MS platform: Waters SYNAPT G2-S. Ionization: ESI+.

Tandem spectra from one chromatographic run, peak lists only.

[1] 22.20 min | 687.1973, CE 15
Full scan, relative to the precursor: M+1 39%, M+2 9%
mz,intensity
343.015,100
431.086,92
341.017,71
430.088,52
357.065,43
344.021,42
208.032,41
429.085,40
266.999,36
342.020,34
342.013,32
357.073,30
432.086,29
268.993,28
358.070,26
281.049,25
402.984,24
403.987,22
283.049,20
355.068,19
431.966,18
221.082,18
147.067,17
268.000,17
149.044,16
285.052,15
176.878,15
355.076,15
282.053,14
400.982,14
223.081,13
222.085,12
356.069,12
209.012,12
360.035,12
325.977,12

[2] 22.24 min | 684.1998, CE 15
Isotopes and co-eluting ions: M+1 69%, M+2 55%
mz,intensity
341.017,100
429.089,38
221.085,34
207.032,31
355.071,22
147.067,22
342.017,21
430.089,19
281.049,19
267.001,17
324.986,12
343.015,11
684.195,8
283.051,7
149.046,6
401.985,6
356.076,6
266.995,6
357.069,6
432.086,6
208.035,6
431.090,5
267.999,5
356.066,5
400.977,5
370.276,4
282.048,4
400.987,4
222.086,4
431.080,3
325.984,3
326.967,3
209.029,3
359.028,3
343.026,3
282.059,3

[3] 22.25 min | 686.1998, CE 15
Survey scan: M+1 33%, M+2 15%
mz,intensity
343.016,100
342.017,89
341.017,83
207.032,47
429.089,40
430.086,39
266.998,36
355.069,36
357.068,36
431.082,33
221.087,30
431.092,28
356.069,27
686.192,24
268.994,24
430.095,21
223.080,20
268.000,18
222.088,17
147.065,17
283.051,16
324.985,16
149.064,15
147.070,14
325.985,14
402.974,13
282.051,12
356.063,12
208.035,11
267.005,10
344.020,10
281.047,10
401.983,10
225.040,10
432.088,10
209.034,10

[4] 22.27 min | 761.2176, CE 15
mz,intensity
281.052,100
282.050,78
283.049,74
343.021,65
341.021,56
207.034,55
147.068,52
221.084,47
342.014,40
761.214,34
343.011,28
284.046,25
328.964,23
357.069,22
355.070,22
430.090,18
223.083,18
222.090,18
432.088,18
266.996,18
149.046,18
431.082,16
344.009,15
505.112,15
417.026,13
176.876,12
356.069,11
326.966,11
505.096,11
268.997,11
357.222,10
507.113,10
327.966,10
418.027,9
500.397,9
416.039,9

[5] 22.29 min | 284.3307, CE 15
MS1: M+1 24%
mz,intensity
284.330,100
252.969,7
240.225,5
266.991,4
250.968,4
268.984,3
184.095,3
254.191,3
149.163,2
252.947,2
237.182,2
254.208,2
162.845,2
251.965,2
118.054,2
239.086,2
273.283,2
168.079,2
181.067,2
269.113,2
102.073,2
131.908,2
142.078,2
180.052,2
206.984,2
191.043,2
208.238,2
268.117,2
202.041,2
101.081,2
161.928,2
191.000,2
241.995,2
245.041,2
268.998,2
109.019,1

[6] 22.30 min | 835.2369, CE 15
mz,intensity
357.064,100
281.051,90
240.974,69
355.072,53
266.998,52
283.050,52
221.084,52
356.072,34
282.056,34
326.967,34
147.068,31
355.064,27
280.814,27
207.033,27
341.015,26
223.079,24
835.227,23
268.001,23
811.592,23
222.084,22
343.021,21
269.006,20
328.966,20
342.015,19
358.069,17
415.036,17
268.993,16
401.979,15
418.037,15
358.062,14
339.401,13
222.091,13
283.038,13
147.072,12
101.896,12
402.983,12

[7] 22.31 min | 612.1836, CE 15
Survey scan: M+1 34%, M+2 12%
mz,intensity
357.067,100
221.084,79
281.048,66
355.071,56
282.049,54
266.999,46
356.073,40
267.999,40
268.995,33
356.066,31
222.084,26
147.065,24
401.982,21
328.964,21
612.180,19
283.046,19
358.075,18
355.065,18
282.056,16
402.986,15
207.032,15
283.058,14
612.192,14
268.008,14
270.001,12
176.873,12
256.231,12
248.992,11
250.969,10
114.892,10
283.258,9
120.015,9
237.142,9
372.106,9
266.021,9
402.972,9

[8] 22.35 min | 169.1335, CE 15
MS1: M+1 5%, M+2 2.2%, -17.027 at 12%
mz,intensity
157.087,100
111.056,83
132.068,69
110.084,61
169.135,58
152.129,50
111.066,42

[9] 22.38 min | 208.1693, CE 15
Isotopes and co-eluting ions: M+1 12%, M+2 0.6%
mz,intensity
192.138,100
208.170,98
193.145,68
178.123,36
176.107,19
162.091,17
177.114,14
148.076,10
163.098,8
149.082,5
151.095,3
136.078,3
194.155,3
194.148,3
151.103,2
193.175,2
179.127,2
134.075,2
165.118,2
138.094,2
194.183,2
153.138,2
194.173,2
120.080,2
166.139,2
171.993,2
122.061,1
179.121,1
193.166,1
150.090,1
121.055,1
139.083,1
139.115,1
151.134,1
156.184,1
138.117,1

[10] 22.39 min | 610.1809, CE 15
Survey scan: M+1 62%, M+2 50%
mz,intensity
355.069,100
266.998,80
281.051,61
356.069,47
221.085,42
357.066,23
147.066,21
400.982,19
268.995,14
283.049,13
610.180,11
267.995,11
282.053,10
326.965,8
265.022,7
223.080,7
400.989,7
268.002,7
222.084,7
328.966,7
207.030,7
417.031,6
250.962,6
402.984,6
112.895,4
250.968,4
222.088,4
416.036,4
415.034,4
207.037,3
327.965,3
341.016,3
595.622,3
401.980,3
384.951,3
404.979,2

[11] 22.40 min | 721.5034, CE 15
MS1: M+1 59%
mz,intensity
114.894,100
721.494,91
517.148,65
653.322,64
121.102,62
416.878,54
164.954,52
246.785,51
313.276,47
326.966,42
693.462,39
112.895,37
312.819,37
366.229,37
401.170,36
319.875,35
534.656,34
552.515,34
696.553,34
434.346,33
611.447,31
434.788,30
623.290,30
693.167,30
712.920,29
254.907,29
471.481,28
719.599,28
158.193,27
287.779,27
453.276,27
453.686,27
176.870,24
434.718,24
497.670,24
579.494,24

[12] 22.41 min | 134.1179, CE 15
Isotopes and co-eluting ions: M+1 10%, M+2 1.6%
mz,intensity
134.117,100
105.071,37

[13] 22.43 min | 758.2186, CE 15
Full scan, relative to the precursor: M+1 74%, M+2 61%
mz,intensity
281.051,100
221.084,37
341.018,37
282.052,30
147.066,25
207.032,21
355.068,20
415.034,16
503.105,14
283.049,10
416.034,9
343.016,9
342.017,9
504.110,7
266.997,7
327.969,6
326.970,6
356.069,6
758.223,5
326.961,5
505.102,5
429.083,5
429.094,4
416.042,4
430.086,4
222.085,4
265.021,3
299.064,3
503.120,3
326.991,3
267.996,3
324.985,3
431.085,3
295.101,3
209.031,3
149.043,2

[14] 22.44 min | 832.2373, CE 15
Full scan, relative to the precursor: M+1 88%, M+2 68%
mz,intensity
355.069,100
281.051,72
221.084,35
356.071,27
266.998,26
207.032,20
147.066,19
341.020,17
415.034,16
326.964,15
357.065,13
282.054,13
832.244,12
282.046,10
267.999,9
283.049,8
341.012,8
357.072,7
149.044,7
222.083,6
574.442,6
416.033,5
342.014,5
431.084,5
504.104,4
429.082,3
400.989,3
503.101,3
295.100,3
149.063,3
431.094,3
429.091,3
223.080,3
343.023,2
416.042,2
460.949,2

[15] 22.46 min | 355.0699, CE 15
mz,intensity
266.999,100
267.998,44
257.723,30
326.961,28
194.983,28
341.021,27
250.965,23
160.906,21
166.057,21
338.340,21
268.976,20
182.097,19
339.188,19
251.967,18
192.148,17
279.128,17
298.163,17
268.988,16
326.968,16
345.375,16
324.980,16
325.299,15
342.133,15
324.988,15
270.053,15
130.065,14
212.161,13
261.753,13
341.248,13
212.976,12
178.969,12
238.210,12
250.093,12
250.972,11
196.123,11
340.188,10

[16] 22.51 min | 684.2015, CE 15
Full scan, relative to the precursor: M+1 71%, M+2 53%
mz,intensity
341.017,100
221.084,48
429.085,48
342.017,42
355.068,41
266.998,36
207.032,34
281.051,28
430.087,23
147.065,16
324.987,15
431.089,15
343.016,14
400.985,14
356.068,12
282.049,12
357.067,12
208.032,10
557.078,10
222.087,8
684.196,8
147.070,6
359.026,6
325.985,5
149.046,4
684.211,4
384.950,4
268.997,3
268.002,3
401.974,3
295.101,3
283.049,3
402.982,3
148.069,3
344.024,3
209.030,3

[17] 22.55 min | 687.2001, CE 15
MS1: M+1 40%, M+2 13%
mz,intensity
343.016,100
342.018,68
431.086,41
223.081,39
341.020,38
147.066,35
268.000,27
430.086,26
355.069,25
207.035,24
344.017,23
432.083,23
148.067,23
221.083,22
266.997,21
209.027,21
225.043,19
282.057,19
269.001,18
344.006,16
356.068,16
345.012,15
401.992,14
224.085,14
355.062,13
269.009,13
208.034,13
267.005,13
429.079,12
283.046,12
235.975,12
222.084,12
327.979,12
429.090,12
357.067,11
326.985,11

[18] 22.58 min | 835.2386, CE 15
mz,intensity
355.070,100
281.053,86
357.075,53
221.087,51
147.068,50
222.086,48
357.061,45
356.069,42
267.001,41
207.035,35
343.015,34
341.015,32
283.046,32
283.053,32
835.230,29
282.051,27
393.725,26
268.000,23
212.962,21
223.081,19
268.995,19
400.988,18
208.034,18
358.060,18
281.046,17
342.021,17
149.046,16
214.861,15
269.002,14
418.030,14
830.951,14
328.966,13
776.222,13
356.079,13
112.896,13
223.087,13

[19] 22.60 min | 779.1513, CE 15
mz,intensity
779.145,100
779.161,68
467.294,11
176.876,11
773.949,10
537.487,9
627.393,8
340.902,8
372.661,8
563.488,8
610.162,7
735.826,7
482.393,7
508.431,7
553.389,7
341.016,6
380.912,6
531.038,6
551.557,6
694.518,6
487.224,5
440.739,5
463.049,5
534.557,5
292.786,5
376.658,5
551.497,5
604.835,5
743.475,5
570.843,5
112.898,4
140.182,4
220.909,4
283.260,4
391.469,4
431.122,4

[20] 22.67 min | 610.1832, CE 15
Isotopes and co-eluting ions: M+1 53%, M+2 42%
mz,intensity
355.068,100
266.999,69
281.051,59
221.085,45
356.073,31
357.065,27
222.086,18
400.983,16
283.052,13
147.065,10
401.983,8
268.995,8
282.052,8
149.047,8
267.993,8
147.070,8
265.021,7
402.981,7
326.966,7
207.032,6
223.080,6
415.038,6
358.068,5
268.005,5
267.999,5
255.234,5
384.947,5
285.009,4
205.050,4
341.022,4
250.971,3
175.110,3
252.967,3
416.032,3
149.041,3
283.263,3

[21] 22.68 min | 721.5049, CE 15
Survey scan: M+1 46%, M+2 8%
mz,intensity
112.898,100
721.501,86
114.893,57
695.600,55
144.928,50
502.931,47
420.748,45
558.933,42
178.872,41
176.871,39
487.325,38
158.043,35
324.716,35
285.249,34
208.112,33
215.128,33
307.064,32
577.268,32
393.209,31
235.184,31
374.917,28
582.462,28
588.941,28
347.336,27
415.336,27
590.521,27
645.430,26
341.019,25
402.222,25
437.346,25
645.447,24
292.287,24
408.342,24
483.207,24
501.434,23
649.327,23

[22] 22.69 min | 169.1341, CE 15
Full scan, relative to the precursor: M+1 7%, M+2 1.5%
mz,intensity
169.130,100
136.111,52
110.098,39
155.070,35
126.128,23
111.092,21

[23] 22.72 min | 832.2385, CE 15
mz,intensity
281.050,100
355.070,95
221.084,51
356.071,45
266.999,41
341.016,21
147.067,21
282.053,20
415.037,18
687.574,17
832.239,17
341.024,15
429.088,15
207.032,13
342.020,12
326.967,11
400.984,10
357.067,10
283.046,9
282.044,7
223.084,7
343.016,7
222.084,6
503.101,6
416.036,6
222.089,6
149.044,6
299.063,6
431.092,5
267.997,5
357.076,5
326.962,5
283.053,5
268.992,4
327.969,4
489.053,4

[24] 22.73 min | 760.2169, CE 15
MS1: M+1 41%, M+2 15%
mz,intensity
281.050,100
282.053,59
283.048,40
341.017,39
343.016,27
342.014,25
221.082,24
147.066,20
417.036,16
207.034,16
355.070,15
416.036,14
430.093,11
267.000,11
429.086,11
342.025,11
504.103,11
283.056,10
328.961,9
431.083,9
506.103,9
222.088,9
207.030,8
148.067,8
357.064,8
503.105,8
415.039,8
356.067,8
284.054,7
149.046,7
401.981,7
326.967,7
344.013,7
760.218,6
505.104,6
268.001,6

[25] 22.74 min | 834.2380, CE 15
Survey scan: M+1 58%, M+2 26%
mz,intensity
355.069,100
356.069,85
281.050,85
221.084,75
282.055,52
357.068,47
283.050,43
266.998,35
341.015,31
147.068,28
834.231,25
222.086,23
342.018,17
267.998,17
429.091,14
223.080,14
326.969,12
416.031,11
207.030,11
268.995,10
148.067,10
327.965,10
209.028,9
431.085,9
326.962,9
417.030,9
358.063,9
343.013,9
341.026,8
808.587,7
430.094,7
149.048,7
563.502,6
225.080,6
398.088,6
149.044,6

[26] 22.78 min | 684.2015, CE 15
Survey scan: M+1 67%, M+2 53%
mz,intensity
341.018,100
429.089,43
221.084,38
342.021,32
267.000,31
355.068,30
207.034,30
281.051,27
147.067,24
430.089,21
343.017,15
400.984,14
324.986,14
149.046,12
431.084,11
684.198,10
268.000,9
356.070,9
357.065,9
432.091,6
282.053,5
225.042,5
223.064,4
209.030,4
268.995,3
265.016,3
401.983,3
222.089,3
250.965,3
208.035,3
431.093,3
224.085,2
326.963,2
148.069,2
209.014,2
324.995,2

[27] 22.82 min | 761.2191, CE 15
mz,intensity
281.051,100
221.085,66
283.047,64
343.015,57
282.052,55
147.065,47
341.021,39
207.033,33
328.964,28
417.030,26
268.997,25
327.964,24
342.014,23
761.213,21
505.099,21
149.063,21
342.020,18
344.021,17
477.006,16
207.038,15
355.068,15
302.059,15
222.089,14
326.972,14
343.027,14
207.027,13
761.229,13
285.047,12
344.014,11
324.992,11
112.896,11
357.065,10
356.073,10
223.077,10
723.568,10
431.090,9

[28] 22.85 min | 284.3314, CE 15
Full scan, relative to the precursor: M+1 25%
mz,intensity
284.329,100
101.971,11
282.307,10
226.178,8
128.050,8
227.749,8
202.774,7
240.235,7
170.059,6
194.125,6
277.836,6
100.137,6
121.090,6
225.240,6
251.961,6
181.171,6
186.126,6
256.126,6
192.013,5
250.098,5
267.000,5
180.946,5
100.076,5
172.873,5
143.135,5
226.771,5
250.986,5
103.848,5
187.998,5
164.032,4
207.036,4
270.005,4
224.909,4
113.957,4
152.994,4
172.847,4

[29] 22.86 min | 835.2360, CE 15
mz,intensity
281.050,100
355.069,95
356.068,75
271.942,71
221.084,58
357.066,52
223.082,46
283.051,44
341.017,38
282.052,37
267.000,37
268.000,35
147.065,31
835.235,27
328.965,20
208.036,18
149.048,17
207.033,17
186.977,16
343.010,16
565.511,16
222.084,15
358.059,14
156.932,14
418.033,13
809.578,12
740.107,12
265.018,12
343.020,11
372.691,11
342.018,11
176.878,11
326.965,10
402.980,9
720.642,9
344.021,9

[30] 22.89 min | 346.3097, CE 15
mz,intensity
212.072,100
332.262,95
257.262,86
155.017,74
262.118,64
328.970,61
162.131,56
184.070,55
178.126,53
257.267,52
291.295,52
256.263,50
107.050,50
173.106,48
254.241,48
254.250,48
137.110,48
254.286,45
115.056,42
212.212,42
328.959,42
240.269,41
232.808,40
256.231,39
263.155,37
299.917,37
248.076,35
306.138,35
123.088,34
271.121,34
197.165,32
328.943,31
329.392,31
110.850,29
173.169,29
227.217,29

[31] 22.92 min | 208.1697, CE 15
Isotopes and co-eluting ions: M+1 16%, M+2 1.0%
mz,intensity
208.169,100
192.139,96
193.145,52
178.123,51
176.108,31
162.092,16
177.113,15
165.116,10
194.149,6
179.126,6
148.076,6
163.105,5
163.097,5
193.168,4
136.077,3
153.137,3
137.086,3
123.071,3
134.061,3
127.004,2
149.083,2
109.053,2
151.097,2
191.088,2
153.143,2
191.992,2
110.071,2
195.151,1
106.068,1
140.883,1
196.105,1
180.129,1
136.073,1
166.118,1
125.110,1
148.111,1

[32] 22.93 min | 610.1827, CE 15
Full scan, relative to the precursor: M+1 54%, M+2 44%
mz,intensity
355.069,100
266.999,72
221.084,45
281.053,43
356.073,33
192.844,22
326.965,19
400.986,19
147.066,19
268.996,14
267.997,13
357.065,13
356.065,10
283.051,10
282.053,9
222.080,9
610.180,8
207.037,7
149.045,7
222.086,6
415.041,6
223.083,6
250.967,6
265.020,5
328.961,5
268.977,5
327.964,5
386.952,5
401.976,5
268.004,4
285.010,4
357.076,4
357.057,4
401.986,4
384.953,4
113.112,4

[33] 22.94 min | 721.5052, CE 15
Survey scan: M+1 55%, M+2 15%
mz,intensity
721.499,100
176.876,67
652.103,48
706.694,42
705.464,39
554.327,38
662.442,37
499.155,34
178.877,32
438.865,32
521.426,32
110.998,32
381.378,30
255.228,28
133.103,27
707.277,27
267.002,26
112.896,25
617.532,25
404.730,22
254.198,22
457.778,22
619.561,22
147.097,21
576.767,21
679.470,21
392.746,20
460.903,20
575.188,20
265.162,19
324.066,19
352.320,19
575.428,19
588.408,19
698.302,19
367.121,18

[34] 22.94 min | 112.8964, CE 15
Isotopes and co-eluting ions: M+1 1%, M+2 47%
mz,intensity
107.519,100

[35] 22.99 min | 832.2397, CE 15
mz,intensity
355.070,100
281.051,75
221.085,59
341.019,40
267.000,37
356.071,35
207.033,25
147.066,24
357.064,23
282.051,17
429.084,12
415.035,11
832.245,10
283.049,10
149.045,9
400.983,8
326.962,7
342.015,7
327.965,7
832.233,7
222.088,7
430.091,6
328.962,5
358.067,5
342.028,5
416.036,5
267.996,4
503.108,4
148.069,4
348.143,4
343.024,3
223.080,3
299.065,3
265.016,3
268.998,3
401.981,3

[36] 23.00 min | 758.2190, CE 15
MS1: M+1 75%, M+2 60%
mz,intensity
281.051,100
341.017,53
221.085,31
282.053,28
147.065,23
207.032,19
283.049,18
355.069,15
342.018,13
326.969,13
415.037,13
503.107,12
429.081,11
267.001,11
429.092,10
758.214,9
215.149,8
343.014,8
208.037,8
326.961,7
431.085,7
223.083,6
356.069,6
148.068,6
149.048,4
430.092,4
299.063,4
149.044,4
268.999,4
504.106,4
416.037,4
324.984,3
328.961,3
266.994,3
327.965,3
475.005,3

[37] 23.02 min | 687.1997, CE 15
mz,intensity
343.016,100
342.021,47
147.066,45
343.009,41
341.020,41
207.034,40
431.086,40
357.071,40
222.090,40
356.068,31
431.098,31
209.029,30
268.995,30
223.082,27
429.093,25
208.036,23
221.081,23
430.087,23
432.092,23
281.051,21
355.069,21
325.986,18
266.998,18
687.194,17
283.055,17
282.049,16
402.975,16
221.086,16
345.012,15
326.980,13
139.914,13
403.985,13
149.063,12
207.030,11
176.875,11
358.057,11

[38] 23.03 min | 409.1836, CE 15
mz,intensity
409.183,100
306.859,34
171.947,22
120.080,15
110.975,13
393.324,12
171.926,11
181.141,11
268.264,10
258.940,9
244.161,9
310.158,9
400.229,9
251.042,8
115.089,8
190.195,6
246.179,6
196.866,6
269.262,6
210.127,6
352.240,6
367.093,6
122.085,5
250.142,5
311.298,5
160.905,5
240.269,5
131.046,5
215.027,5
310.023,5
172.174,5
270.086,5
327.082,4
311.287,4
107.087,4
162.896,4

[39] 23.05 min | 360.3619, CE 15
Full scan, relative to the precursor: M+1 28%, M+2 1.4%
mz,intensity
360.361,100
268.299,58
269.303,22
324.355,5
280.182,3
255.311,3
119.085,3
325.985,3
160.906,3
219.148,3
268.748,2
128.983,2
211.793,2
301.365,2
257.991,2
286.139,2
315.761,2
154.125,2
193.038,2
280.038,2
281.991,2
334.017,2
120.970,2
332.004,2
290.241,2
322.968,2
152.161,2
228.146,2
245.015,2
332.236,2
279.714,2
280.152,2
325.967,2
119.055,2
216.930,2
240.273,2

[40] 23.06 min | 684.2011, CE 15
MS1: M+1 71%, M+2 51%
mz,intensity
341.017,100
429.089,47
355.071,41
207.032,40
221.084,40
342.017,31
267.000,30
281.051,30
430.088,26
147.066,25
343.015,24
356.069,15
357.068,13
324.986,13
684.199,12
431.086,12
368.885,11
282.051,9
222.086,9
400.982,8
267.999,8
401.990,7
149.046,7
208.032,5
209.031,5
223.081,5
283.049,5
265.020,4
250.968,4
359.026,3
360.030,3
358.063,3
225.046,3
489.058,3
325.989,3
432.096,3
